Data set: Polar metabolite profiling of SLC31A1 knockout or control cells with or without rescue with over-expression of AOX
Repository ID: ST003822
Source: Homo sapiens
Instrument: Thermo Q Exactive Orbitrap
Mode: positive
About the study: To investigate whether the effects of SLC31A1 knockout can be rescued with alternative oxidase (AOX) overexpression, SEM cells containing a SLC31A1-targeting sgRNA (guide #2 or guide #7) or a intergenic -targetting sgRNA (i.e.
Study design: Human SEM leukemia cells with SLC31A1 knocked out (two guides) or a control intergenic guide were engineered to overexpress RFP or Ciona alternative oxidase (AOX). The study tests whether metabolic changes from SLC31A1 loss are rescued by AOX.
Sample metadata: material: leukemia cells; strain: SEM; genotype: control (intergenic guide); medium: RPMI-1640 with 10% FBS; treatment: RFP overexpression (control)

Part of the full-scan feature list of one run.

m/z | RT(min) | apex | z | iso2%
309.126 | 5.19 | 1.4e5 | 1 | -
259.045 | 5.19 | 3.8e4 | - | -
271.038 | 5.19 | 3.6e4 | - | -
91.054 | 5.19 | 3.4e4 | - | -
526.022 | 5.19 | 3.0e4 | - | -
166.050 | 5.19 | 2.7e4 | - | -
294.116 | 5.19 | 2.4e4 | - | -
275.076 | 5.21 | 2.7e5 | - | -
403.004 | 5.21 | 9.5e4 | - | -
304.066 | 5.21 | 3.3e4 | - | -
384.294 | 5.21 | 2.9e4 | - | -
188.055 | 5.21 | 2.9e4 | - | -
129.066 | 5.21 | 2.7e4 | - | -
215.103 | 5.21 | 2.5e4 | - | -
415.097 | 5.24 | 3.4e5 | 1 | -
124.021 | 5.24 | 6.3e4 | - | -
215.139 | 5.24 | 4.9e4 | - | -
108.044 | 5.24 | 4.3e4 | - | -
394.014 | 5.24 | 3.1e4 | - | -
303.070 | 5.24 | 3.1e4 | - | -
156.029 | 5.24 | 2.5e4 | - | -
148.097 | 5.26 | 1.1e5 | - | -
528.074 | 5.26 | 1.1e5 | - | -
869.937 | 5.26 | 1.0e5 | 1 | -
144.102 | 5.26 | 7.7e4 | - | -
438.059 | 5.26 | 7.0e4 | - | -
345.086 | 5.26 | 6.3e4 | - | -
431.092 | 5.26 | 6.3e4 | - | -
176.110 | 5.26 | 2.6e4 | - | -
102.091 | 5.26 | 2.2e4 | - | -
286.091 | 5.29 | 1.8e5 | 1 | -
491.983 | 5.29 | 1.5e5 | 1 | -
132.097 | 5.29 | 9.5e4 | - | -
230.066 | 5.29 | 7.8e4 | - | -
535.091 | 5.29 | 4.3e4 | - | -
506.113 | 5.29 | 4.0e4 | - | -
189.087 | 5.29 | 3.4e4 | - | -
157.061 | 5.29 | 3.1e4 | - | -
169.097 | 5.29 | 2.8e4 | - | -
134.081 | 5.29 | 2.7e4 | - | -
